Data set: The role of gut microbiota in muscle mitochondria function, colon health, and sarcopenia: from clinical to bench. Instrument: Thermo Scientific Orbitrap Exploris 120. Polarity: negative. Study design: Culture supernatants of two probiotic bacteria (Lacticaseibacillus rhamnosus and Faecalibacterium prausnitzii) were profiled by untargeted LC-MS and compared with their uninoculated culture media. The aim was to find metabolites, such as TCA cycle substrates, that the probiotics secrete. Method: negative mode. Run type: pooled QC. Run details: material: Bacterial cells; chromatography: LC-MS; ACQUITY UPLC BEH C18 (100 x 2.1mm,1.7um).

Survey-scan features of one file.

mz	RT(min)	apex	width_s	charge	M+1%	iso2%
331.2	4.50	2.8e5	3	-	-	-
350.1	4.50	2.8e5	4	-	-	-
520.7	4.50	2.6e5	3	-	-	-
844.9	4.50	2.4e5	3	1	60	-
403.2	4.50	2.3e5	3	-	-	-
726.3	4.50	1.8e5	3	-	-	-
520.2	4.50	1.8e5	9	-	-	-
726.8	4.50	1.8e5	3	-	-	-
610.6	4.50	1.6e5	3	-	-	-
455.1	4.50	1.3e5	3	-	-	-
762.3	4.51	9.9e5	4	1	39	-
549.2	4.51	6.4e5	3	-	-	-
518.7	4.51	3.5e5	3	-	-	-
586.3	4.51	2.4e5	5	-	-	-
616.3	4.51	2.3e5	3	-	-	-
754.3	4.51	1.9e5	5	-	-	-
766.8	4.51	1.3e5	4	-	-	-
104.0	4.51	1.2e5	9	-	-	-
496.6	4.51	1.1e5	4	-	-	-
422.1	4.52	7.8e5	5	-	-	-
406.1	4.52	4.8e5	3	-	-	-
845.3	4.52	2.6e5	4	-	-	-
572.3	4.52	2.6e5	5	1	28	-
422.6	4.52	2.3e5	3	-	-	-
159.0	4.52	2.2e5	13	-	-	-
510.7	4.52	2.0e5	3	-	-	-
91.0	4.52	1.3e5	5	-	-	-
390.0	4.54	2.3e6	3	-	-	-
543.7	4.54	1.2e6	3	-	-	-
649.8	4.54	7.2e5	3	1	47	15
544.2	4.54	7.1e5	3	-	-	-
242.2	4.54	5.8e5	5	-	-	-
521.7	4.54	5.3e5	3	-	-	-
650.3	4.54	4.9e5	5	1	52	-
468.2	4.54	3.4e5	3	-	-	-
493.2	4.54	3.2e5	3	-	-	-
624.8	4.54	3.1e5	3	-	-	-
362.1	4.54	1.9e5	3	-	-	-
735.2	4.54	1.6e5	3	-	-	-
293.2	4.54	1.4e5	10	-	-	-
592.7	4.54	9.9e4	5	-	-	-
486.2	4.55	1.6e6	3	-	-	-
540.2	4.55	8.6e5	3	-	-	-
486.7	4.55	7.6e5	3	-	-	-
404.1	4.55	5.8e5	3	1	27	-
620.2	4.55	5.2e5	3	1	25	-
666.8	4.55	4.5e5	3	-	-	-
491.2	4.55	4.4e5	3	-	-	-
757.8	4.55	4.0e5	3	-	-	-
522.2	4.55	3.1e5	3	-	-	-
758.3	4.55	3.1e5	3	-	-	-
432.7	4.55	2.5e5	3	-	-	-
667.0	4.55	1.8e5	3	-	-	-
625.3	4.55	1.8e5	7	-	-	-
282.2	4.55	1.4e5	3	-	-	-
478.6	4.55	1.1e5	5	-	-	-
478.7	4.56	6.0e5	3	1	21	-
542.7	4.56	3.6e5	3	-	-	-
529.7	4.56	3.4e5	3	-	-	-
449.6	4.56	2.8e5	4	-	-	-
693.3	4.56	2.2e5	3	-	-	-
543.1	4.56	2.1e5	3	-	-	-
386.6	4.56	1.6e5	5	-	-	-
1019.4	4.56	1.4e5	4	-	-	-
829.4	4.56	1.4e5	3	-	-	-
461.0	4.56	1.2e5	7	-	-	-
188.1	4.56	9.2e4	3	-	-	-
550.2	4.57	1.7e6	3	1	22	-
550.7	4.57	7.8e5	3	-	-	-
709.3	4.57	4.1e5	3	-	-	-
474.2	4.57	3.2e5	3	-	-	-
354.1	4.57	2.2e5	3	-	-	-
968.4	4.57	1.6e5	4	-	-	-
459.2	4.57	1.2e5	5	-	-	-
487.2	4.58	1.1e6	3	-	-	-
751.3	4.58	6.0e5	3	1	27	-
589.7	4.58	4.7e5	4	-	-	-
751.8	4.58	4.3e5	3	-	-	-
371.1	4.58	3.2e5	4	-	-	-
977.4	4.58	2.3e5	3	-	-	-
417.2	4.58	2.3e5	2	-	-	-
781.4	4.58	2.3e5	3	-	-	-
826.3	4.58	1.5e5	6	-	-	-
478.1	4.58	1.4e5	3	-	-	-
557.2	4.58	1.4e5	6	-	-	-
977.9	4.58	1.1e5	3	-	-	-
775.3	4.58	1.0e5	11	-	-	-
423.2	4.59	2.0e6	3	-	-	-
222.0	4.59	1.8e6	4	-	-	-
443.6	4.59	1.7e6	3	-	-	-
200.0	4.59	1.5e6	4	1	17	-
589.2	4.59	7.4e5	3	1	28	-
423.7	4.59	7.1e5	3	-	-	-
161.0	4.59	6.0e5	15	-	-	-
313.0	4.59	5.5e5	5	-	-	-
444.1	4.59	5.3e5	3	-	-	-
487.7	4.59	4.5e5	3	-	-	-
667.3	4.59	4.4e5	3	-	-	-
295.0	4.59	4.3e5	15	-	-	-
667.8	4.59	4.0e5	3	-	-	-
